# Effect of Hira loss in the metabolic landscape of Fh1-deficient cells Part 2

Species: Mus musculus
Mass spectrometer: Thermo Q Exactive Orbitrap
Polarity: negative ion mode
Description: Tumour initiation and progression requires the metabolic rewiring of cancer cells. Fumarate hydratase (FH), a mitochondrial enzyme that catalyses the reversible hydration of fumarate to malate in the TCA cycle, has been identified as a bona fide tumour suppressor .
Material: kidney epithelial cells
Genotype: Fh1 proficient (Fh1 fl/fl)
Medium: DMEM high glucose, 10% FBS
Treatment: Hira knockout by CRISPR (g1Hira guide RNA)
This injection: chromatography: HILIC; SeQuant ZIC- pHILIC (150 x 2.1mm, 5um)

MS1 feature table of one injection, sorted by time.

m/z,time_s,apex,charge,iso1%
90.971,1154,2.4e5,-,-
73.030,1157,6.3e5,-,-
440.861,1160,8.4e4,-,-
93.001,1161,2.7e5,-,-
102.064,1162,4.6e5,-,-
87.009,1162,3.7e5,-,-
158.944,1162,2.2e5,-,-
219.167,1162,8.1e4,-,-
94.993,1164,9.1e5,-,-
100.986,1164,7.5e5,-,-
83.025,1164,6.9e4,-,-
246.930,1165,1.2e5,-,-
98.025,1169,7.2e5,-,-
85.030,1169,3.9e5,1,6
94.993,1171,9.1e5,-,-
73.030,1171,6.9e5,-,-
117.019,1171,4.8e5,-,-
89.025,1174,8.6e5,-,-
180.958,1174,1.3e5,-,-
78.959,1174,9.6e4,-,-
100.986,1175,8.1e5,-,-
89.025,1180,8.5e5,-,-
99.009,1183,7.2e4,-,-
84.009,1184,4.5e5,-,-
148.052,1185,6.9e4,-,-
222.915,1188,1.0e5,-,-
73.030,1189,6.4e5,-,-
84.009,1189,4.4e5,1,5
89.025,1190,9.0e5,-,-
116.929,1193,9.1e5,-,-
143.916,1193,4.5e5,-,-
334.897,1193,2.3e5,-,-
400.868,1193,1.8e5,-,-
99.926,1193,1.7e5,-,-
182.931,1193,9.6e4,-,-
139.976,1193,7.2e4,-,-
350.870,1193,7.2e4,-,-
85.030,1195,3.9e5,-,-
100.986,1197,5.6e5,-,-
121.051,1201,8.6e4,-,-
96.009,1202,2.9e5,-,-
106.041,1202,1.4e5,-,-
87.009,1203,4.1e5,-,-
200.958,1206,1.5e5,-,-
142.051,1209,1.1e5,-,-
73.030,1211,6.7e5,-,-
98.025,1211,6.1e5,-,-
85.030,1211,3.8e5,-,-
100.986,1212,5.4e5,-,-
90.971,1212,3.0e5,-,-
87.009,1213,3.7e5,-,-
80.965,1215,2.5e5,-,-
156.949,1215,9.9e4,-,-
176.942,1215,9.1e4,-,-
84.009,1218,4.5e5,-,-
140.966,1218,1.2e5,-,-
114.952,1221,1.0e5,-,-
106.041,1223,1.9e5,-,-
74.994,1223,1.0e5,-,-
87.009,1226,4.0e5,-,-
134.986,1226,9.3e4,-,-
143.916,1229,3.3e5,-,-
334.897,1229,1.4e5,-,-
99.926,1229,1.0e5,-,-
118.009,1229,7.8e4,-,-
244.906,1229,7.3e4,-,-
93.001,1232,2.7e5,-,-
156.943,1232,1.6e5,-,-
191.020,1234,3.2e5,1,9
80.965,1234,2.5e5,-,-
109.041,1234,2.4e5,-,-
122.036,1234,7.3e4,-,-
90.971,1235,3.2e5,-,-
120.972,1235,2.2e5,-,-
100.986,1237,6.7e5,-,-
143.916,1237,2.2e5,-,-
98.025,1241,7.4e5,-,-
73.030,1241,6.7e5,-,-
75.009,1241,3.1e5,-,-
85.030,1243,3.9e5,-,-
89.025,1245,9.0e5,-,-
172.970,1245,1.3e5,-,-
84.009,1249,4.0e5,-,-
93.001,1249,2.5e5,-,-
83.025,1249,1.4e5,-,-
80.965,1250,2.6e5,-,-
100.986,1254,4.9e5,-,-
121.051,1263,7.4e4,-,-
87.009,1264,4.1e5,-,-
142.917,1267,1.7e5,-,-
194.952,1267,1.1e5,-,-
250.948,1267,7.9e4,-,-
91.040,1268,3.4e5,-,-
80.917,1268,1.7e5,-,-
73.030,1269,7.1e5,-,-
235.122,1271,1.7e5,-,-
254.919,1274,7.3e4,-,-
85.030,1276,4.2e5,-,-
140.919,1276,1.6e5,-,-
98.025,1279,8.0e5,-,-
